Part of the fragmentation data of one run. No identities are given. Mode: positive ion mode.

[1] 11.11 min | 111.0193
78.9986:38 80.0006:9 83.9952:21 88.0023:53 89.0011:39 97.0091:86 98.0049:31 100.0120:100 101.1261:7 106.0130:16 109.0180:43

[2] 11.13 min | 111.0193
77.9973:35 78.9955:19 83.9955:17 87.0027:16 88.0037:79 89.0015:16 91.0083:20 97.0081:100 98.0007:30 100.0099:78 106.0141:30 107.0145:10 109.0167:34

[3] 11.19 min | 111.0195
78.9985:57 79.9944:16 87.0061:21 88.0037:58 97.0087:100 98.0007:22 100.0120:20 100.8849:8 101.0059:16 106.0146:10 109.0169:36

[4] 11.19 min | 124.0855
78.0319:2 80.0468:3 113.1242:2 115.9662:5 124.0860:100

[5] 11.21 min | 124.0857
82.9458:4 115.9633:4 124.0849:100

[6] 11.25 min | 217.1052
133.9268:20 135.9306:15 151.9394:10 159.0572:6 174.0955:6 174.9526:17 176.9525:10 201.1080:12 204.1301:6 217.1029:100

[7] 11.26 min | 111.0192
77.9970:10 78.9978:33 83.9965:40 88.0019:100 89.0039:10 97.0090:79 97.1327:7 97.9987:25 100.0103:86 101.9489:7 106.0145:13 107.0074:11 108.9789:6 109.0186:38 111.0205:8

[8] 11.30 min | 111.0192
78.9966:28 79.9946:26 83.9972:25 85.0011:18 88.0031:100 89.0059:14 92.0035:13 97.0080:89 97.9972:23 98.9965:15 100.0125:58 101.0108:14 106.0092:10 109.0190:14 111.0177:25

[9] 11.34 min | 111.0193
78.9986:70 79.9959:11 83.9945:16 88.0041:78 88.9969:8 97.0076:100 98.0062:17 99.0054:13 100.9927:11 106.0154:21 109.0177:27 109.1137:5

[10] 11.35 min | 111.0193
78.9983:88 88.0029:100 89.0028:13 97.0079:57 97.9958:41 100.0120:43 106.0123:25 107.0125:11 109.0145:29

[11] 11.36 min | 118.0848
116.9651:9 117.0998:6 117.9572:19 118.0838:100

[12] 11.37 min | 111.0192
77.9977:17 78.9992:63 79.9963:30 88.0044:100 89.0023:11 91.0014:13 91.9865:14 93.0019:9 97.0078:44 97.9870:14 98.0016:33 99.9962:15 100.0118:32 111.0167:25

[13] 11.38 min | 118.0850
104.9380:6 118.0843:100

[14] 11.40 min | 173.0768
130.9326:6 135.9673:12 151.9367:7 153.0062:11 173.0769:100

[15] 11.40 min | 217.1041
133.9281:12 135.9250:17 153.9367:5 158.0732:6 174.1035:4 174.9248:5 201.0740:8 217.1048:100

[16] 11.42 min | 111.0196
78.9984:37 83.9956:27 88.0032:100 97.0091:73 97.9997:38 98.9945:11 99.8971:5 100.0112:19 100.0272:13 101.0099:18 105.9717:11 109.0189:11

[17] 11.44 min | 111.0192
78.9990:39 79.9936:10 83.9938:10 84.9935:10 87.0042:7 88.0037:100 89.0016:21 91.0014:8 97.0092:58 98.0120:27 100.0114:50 101.9036:6 106.0134:8 109.0150:51 111.0204:13

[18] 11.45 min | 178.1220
91.0567:10 101.0944:12 107.0606:8 119.0468:44 137.9214:11 155.9342:8 159.9445:7 161.0543:13 178.1195:100

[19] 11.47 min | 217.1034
133.9306:15 148.0909:11 169.9478:5 171.9493:9 174.9258:7 174.9625:6 177.1118:8 194.9657:15 208.1080:7 217.1041:100

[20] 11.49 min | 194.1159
135.0428:42 136.0887:13 153.0297:12 170.9435:8 170.9900:8 175.0027:9 177.1246:16 194.1148:100

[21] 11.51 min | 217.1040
80.9497:8 117.9579:5 135.9221:10 171.9907:3 175.9859:5 201.1014:6 217.1061:100

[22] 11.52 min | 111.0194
78.9982:49 88.0037:100 89.0004:6 96.0089:10 97.0086:37 97.9991:19 98.9962:8 100.0125:31 106.0089:7 108.0115:10 109.0207:10

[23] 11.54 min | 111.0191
78.9973:46 79.9960:20 83.9955:8 84.9941:10 88.0035:100 89.0020:33 91.0043:10 92.0050:10 97.0084:37 98.0027:25 99.9005:14 100.0111:25 106.0049:10 107.0080:10 109.0165:26 111.0219:9

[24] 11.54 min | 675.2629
101.0710:8 149.0907:8 179.0943:11 184.0678:8 266.2938:6 299.2548:5 313.2746:7 375.1418:5 384.2191:10 400.2523:11 405.4936:7 407.0594:7 407.1465:20 407.8765:9 408.1151:5 408.1606:7 409.0900:10 452.9165:6 463.0272:6 480.6842:13 495.2773:7 497.2433:7 506.3592:7 509.2563:11 525.8906:9 537.6813:8 597.4081:14 628.6054:5 644.8809:11 654.2495:6 655.2633:7 656.2960:7 672.2346:12 673.5372:9 675.2670:100

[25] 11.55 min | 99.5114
78.9995:71 88.0041:100 88.9881:32 97.0069:37 98.0058:27

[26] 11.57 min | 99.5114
88.0042:77 88.9996:70 91.0048:100 97.0076:88 98.0066:70

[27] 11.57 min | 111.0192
75.0068:9 78.9984:64 83.9959:13 87.0036:16 88.0032:95 89.0008:28 91.0032:12 91.9650:5 97.0088:100 97.9990:9 100.0115:38 101.0114:12 106.0130:14 109.0190:21

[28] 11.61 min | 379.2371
138.8243:4 196.0731:4 210.0888:5 223.0594:6 223.0832:6 244.8976:5 247.0816:8 250.0864:5 251.0796:100 252.0857:6 252.1075:5 308.1498:38 309.1542:24 379.2387:84

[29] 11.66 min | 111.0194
78.9981:48 79.9979:13 88.0041:100 89.0013:32 92.9991:10 97.0089:55 98.0022:10 99.0076:12 100.0117:69 103.0789:8 109.0182:22 111.0178:9

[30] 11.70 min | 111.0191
79.0000:18 79.9340:10 83.9965:41 88.0035:100 89.0022:29 92.9825:11 93.1093:6 96.0125:11 97.0072:70 97.9986:19 98.9945:15 100.0111:30 109.0174:13

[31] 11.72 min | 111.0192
78.9989:49 84.9931:8 88.0040:100 89.0006:10 91.0085:7 97.0089:34 97.0445:5 97.9999:7 100.0126:27 109.0169:7

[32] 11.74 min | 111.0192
78.9948:33 83.9939:12 88.0031:99 89.0051:14 91.0061:13 97.0088:100 97.9999:30 98.9984:16 100.0134:24 106.0157:26 109.0193:27 111.0202:9

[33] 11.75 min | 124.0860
107.0591:2 124.0855:100

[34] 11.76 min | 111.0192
78.9993:23 83.9955:10 88.0028:70 89.0017:12 97.0083:100 100.0107:47 101.0132:11 106.0150:36

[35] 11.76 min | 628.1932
87.0420:7 91.0599:10 94.0745:8 149.0452:7 207.0301:15 223.0610:81 224.0604:9 225.0421:36 227.0379:11 229.1210:7 281.0492:27 282.0482:14 283.0277:7 285.0104:20 287.0164:7 297.0234:9 297.0790:13 299.0659:8 299.1027:9 300.0645:17 325.3853:6 342.0201:16 355.0665:96 356.0686:16 357.0663:13 371.1021:100 372.1025:37 373.0830:14 429.0816:14 431.0919:8 445.1171:37 446.1224:14 465.3079:8 625.3130:12 625.4227:11 625.5247:9

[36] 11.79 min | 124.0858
115.9618:1 124.0857:100

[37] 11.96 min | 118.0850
100.1066:7 104.9361:5 118.0853:100

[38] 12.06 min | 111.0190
78.9993:32 79.9957:6 83.9963:38 84.9925:9 87.0022:6 88.0026:56 89.0011:18 93.0017:6 97.0092:100 98.0000:21 100.0133:33 106.0134:6

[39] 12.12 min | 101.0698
88.9994:12 101.0692:100

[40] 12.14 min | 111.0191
78.9948:38 88.0016:67 92.9488:20 97.0082:100 98.0078:33 99.8787:11 100.0084:27 106.0123:86 109.0198:34 111.0194:55

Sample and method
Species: Mus musculus
MS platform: Bruker impact HD (Q-TOF)
Study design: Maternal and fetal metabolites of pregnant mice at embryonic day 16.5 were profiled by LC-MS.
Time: embryonic day 16.5
Data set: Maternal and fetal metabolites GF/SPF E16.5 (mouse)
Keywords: Fetomaternal, Germ-Free, Pregnancy, Microbiome
MassIVE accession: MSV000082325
